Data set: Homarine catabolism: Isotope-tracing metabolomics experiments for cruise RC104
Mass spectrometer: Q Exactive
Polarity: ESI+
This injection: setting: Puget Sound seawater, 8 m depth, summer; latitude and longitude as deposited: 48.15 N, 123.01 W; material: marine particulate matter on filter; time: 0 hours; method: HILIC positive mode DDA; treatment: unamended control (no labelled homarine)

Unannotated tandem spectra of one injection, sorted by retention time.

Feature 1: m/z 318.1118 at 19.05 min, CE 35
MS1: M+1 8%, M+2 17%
313.1065:100.0
290.0904:79.5
295.0959:63.3
248.0437:40.7
254.0330:23.6
270.0646:20.2
288.0750:17.8
272.0801:14.0
272.0438:13.4
230.0332:13.4
318.1121:12.7
294.9373:9.8
268.0487:8.2
219.0176:7.3
277.0856:6.7
292.9227:6.4
201.0066:4.9
268.9470:4.0

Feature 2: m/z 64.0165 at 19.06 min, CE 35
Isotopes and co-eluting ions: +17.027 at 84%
53.9535:100.0
56.3467:79.4

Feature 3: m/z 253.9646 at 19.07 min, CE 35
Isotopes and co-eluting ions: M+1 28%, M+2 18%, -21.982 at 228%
230.9488:100.0
212.9384:82.6
248.9470:24.2
253.9639:12.2
219.1175:11.4

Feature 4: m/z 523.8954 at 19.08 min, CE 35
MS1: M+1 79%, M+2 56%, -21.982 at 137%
272.9615:100.0
112.0381:28.5
337.1791:26.8
377.8074:25.3
185.7979:25.0
64.0234:24.9
155.8238:23.9
82.0070:23.7
96.0676:22.8

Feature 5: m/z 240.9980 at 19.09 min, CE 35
194.9867:100.0
212.9977:86.7
218.0029:47.2
217.9697:36.6
212.9881:35.4
236.0148:31.9
171.1128:23.9
150.9765:12.3
218.1609:10.5
236.0037:10.0
173.9923:8.9
125.1074:8.6
230.9988:8.2
132.9659:6.2
214.9366:6.1
235.9711:5.4
193.9905:5.3
232.9461:5.0

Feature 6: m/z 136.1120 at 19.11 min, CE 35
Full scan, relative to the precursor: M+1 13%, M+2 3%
136.1121:100.0
121.0887:1.9

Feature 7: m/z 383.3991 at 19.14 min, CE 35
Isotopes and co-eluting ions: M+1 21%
266.9572:100.0
290.9253:68.2
193.1332:56.5
308.9362:48.8
253.1694:42.7
281.9600:40.4
352.9248:40.2
265.1196:37.5
234.7778:37.4
335.8656:35.8

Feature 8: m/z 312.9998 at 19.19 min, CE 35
91.0547:100.0
217.9176:37.5
149.0235:34.8
289.9402:34.6
176.0257:34.0
304.9161:29.4
271.9293:26.3
286.9066:25.0
158.0151:24.6
134.9991:17.1
153.0094:16.7
199.0412:14.6
193.1339:14.1
181.0309:10.4
301.9769:10.3
269.9877:9.1
308.9267:8.3
50.9938:8.1

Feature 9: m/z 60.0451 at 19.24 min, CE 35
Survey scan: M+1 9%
60.0451:100.0
60.0645:12.5

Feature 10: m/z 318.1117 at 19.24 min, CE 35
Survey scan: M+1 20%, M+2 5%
313.1064:100.0
290.0904:80.8
295.0957:70.2
248.0436:46.1
254.0329:23.4
288.0749:20.3
270.0645:19.2
272.0807:16.7
230.0330:15.1
272.0431:14.9
318.1119:14.8
294.9375:13.0
268.0482:12.1
219.0173:9.2
286.0591:4.6
201.0062:4.3
128.0557:3.4

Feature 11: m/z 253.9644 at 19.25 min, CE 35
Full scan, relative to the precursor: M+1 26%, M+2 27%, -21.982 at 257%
212.9382:100.0
230.9487:92.0
248.9466:28.7
253.9646:8.3
231.0760:3.9

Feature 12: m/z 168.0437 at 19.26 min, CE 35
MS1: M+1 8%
145.0277:100.0
102.0223:78.7
120.0326:59.7
163.0382:32.1
122.0119:29.2
140.0222:14.1
163.0199:12.1
168.0436:9.8
84.0119:4.6
104.0017:4.5
140.0043:4.3
78.0226:4.2
143.0485:3.5
138.9059:3.1

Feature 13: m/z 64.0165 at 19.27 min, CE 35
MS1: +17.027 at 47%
58.7849:100.0
57.0918:91.3
61.5743:85.1

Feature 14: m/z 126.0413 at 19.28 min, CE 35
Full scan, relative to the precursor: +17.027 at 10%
121.0148:100.0
121.0360:79.0
120.0326:77.2
101.0254:71.9
102.0221:64.6
103.0255:60.8
85.0513:45.2
119.0358:34.9
103.0191:17.6

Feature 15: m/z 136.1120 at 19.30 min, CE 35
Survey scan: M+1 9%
136.1121:100.0
121.0887:1.5

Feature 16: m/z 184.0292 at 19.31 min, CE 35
156.0077:100.0
137.9973:85.1
179.0236:51.4
161.0408:46.1
155.0067:41.6
136.9962:38.5
135.0615:27.3
161.0135:26.5
117.0510:24.3
118.0349:17.4
179.0511:15.2
143.0301:14.2
161.0588:13.1
136.0454:11.8
178.0227:9.6
137.9708:8.2
98.0968:8.1
119.9871:7.8

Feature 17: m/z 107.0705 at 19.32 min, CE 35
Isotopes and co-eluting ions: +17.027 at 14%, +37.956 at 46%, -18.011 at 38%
91.0546:100.0
57.0467:51.1
85.9648:44.3

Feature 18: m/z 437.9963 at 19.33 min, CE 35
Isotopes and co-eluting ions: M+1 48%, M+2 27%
274.9597:100.0
215.1666:62.1
215.1534:61.5
84.9551:14.5
239.1497:14.3
258.1873:13.9
91.0023:13.8
326.8866:13.5
135.1023:13.3
216.0528:13.2
379.3058:12.5
119.8469:11.9
199.7668:11.6
82.8668:11.0

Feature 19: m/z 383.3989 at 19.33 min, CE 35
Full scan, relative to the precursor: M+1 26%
266.9579:100.0
282.9357:65.2
322.9836:50.9
301.9986:50.0
193.1330:49.0
127.0774:44.5
289.9740:43.8
308.9364:40.4
230.0878:39.3
77.0222:29.4

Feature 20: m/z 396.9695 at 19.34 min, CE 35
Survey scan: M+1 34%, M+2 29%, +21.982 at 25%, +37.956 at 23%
192.9896:100.0
326.8866:98.2
370.8977:84.3
216.0055:78.1
210.9999:60.7
313.8931:47.8
290.0966:46.9
257.8218:37.7

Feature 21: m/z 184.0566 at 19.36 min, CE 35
156.0078:100.0
137.9974:88.3
161.0408:47.6
155.0070:43.7
179.0238:41.5
161.0139:32.0
117.0511:28.5
136.9964:26.8
135.0616:23.6
136.0456:20.7
118.0353:17.2
143.0303:11.6
179.0516:11.5
178.0230:11.4
154.0101:7.5
119.9878:7.5
100.0249:6.7
98.0967:6.0

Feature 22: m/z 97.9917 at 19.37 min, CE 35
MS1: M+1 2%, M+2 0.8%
56.9656:100.0

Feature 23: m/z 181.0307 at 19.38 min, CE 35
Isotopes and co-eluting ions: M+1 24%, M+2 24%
153.0094:100.0
134.9989:80.9
176.0254:49.4
158.0148:30.4

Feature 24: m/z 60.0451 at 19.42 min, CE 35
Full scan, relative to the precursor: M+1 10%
60.0452:100.0
60.0815:1.0
60.0673:0.8

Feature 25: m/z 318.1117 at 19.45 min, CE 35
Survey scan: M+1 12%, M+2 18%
313.1064:100.0
290.0905:68.0
295.0959:67.3
248.0439:46.0
270.0645:23.6
254.0335:21.6
272.0797:16.8
288.0750:16.7
272.0440:15.9
230.0329:12.4
318.1119:11.9
294.9375:11.5
217.1666:11.1
219.0172:10.1
268.0491:8.7
201.0063:6.0
268.9458:4.5
217.1536:4.3

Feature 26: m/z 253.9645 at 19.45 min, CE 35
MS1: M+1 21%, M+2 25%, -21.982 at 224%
212.9384:100.0
230.9488:99.3
248.9463:32.7
219.1251:12.5
253.9647:9.9
231.0764:4.8
77.8918:3.7
191.0262:3.3
203.8524:3.3
205.0620:3.3
178.0306:3.2

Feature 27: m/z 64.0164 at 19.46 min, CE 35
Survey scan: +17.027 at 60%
61.3522:100.0
61.8288:99.6
52.7618:92.5

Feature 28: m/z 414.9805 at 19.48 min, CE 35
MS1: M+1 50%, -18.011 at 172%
214.1178:100.0
119.0857:48.6
214.1305:28.0
251.9808:23.3
301.9759:20.6
277.9610:10.9
344.8836:9.7
76.0361:9.6
371.2321:9.5
75.9825:9.4
382.3111:9.0
155.1222:8.9
72.8799:8.9
159.0809:8.6
84.9456:8.1
219.2756:8.0
55.0560:7.9

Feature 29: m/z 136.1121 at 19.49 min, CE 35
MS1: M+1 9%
136.1120:100.0
121.0887:2.0

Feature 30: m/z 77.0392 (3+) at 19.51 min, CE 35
95.0496:100.0
51.0237:78.1
77.0393:66.7
105.0451:36.4
50.0158:32.9
53.0393:22.1
72.6653:16.0
116.8165:14.8
112.7112:14.6
137.6856:14.5
179.9133:14.5
219.6581:14.2
86.7198:13.8
50.3857:13.8
103.6724:13.7
50.0232:13.3
54.9239:13.3
50.9612:13.1
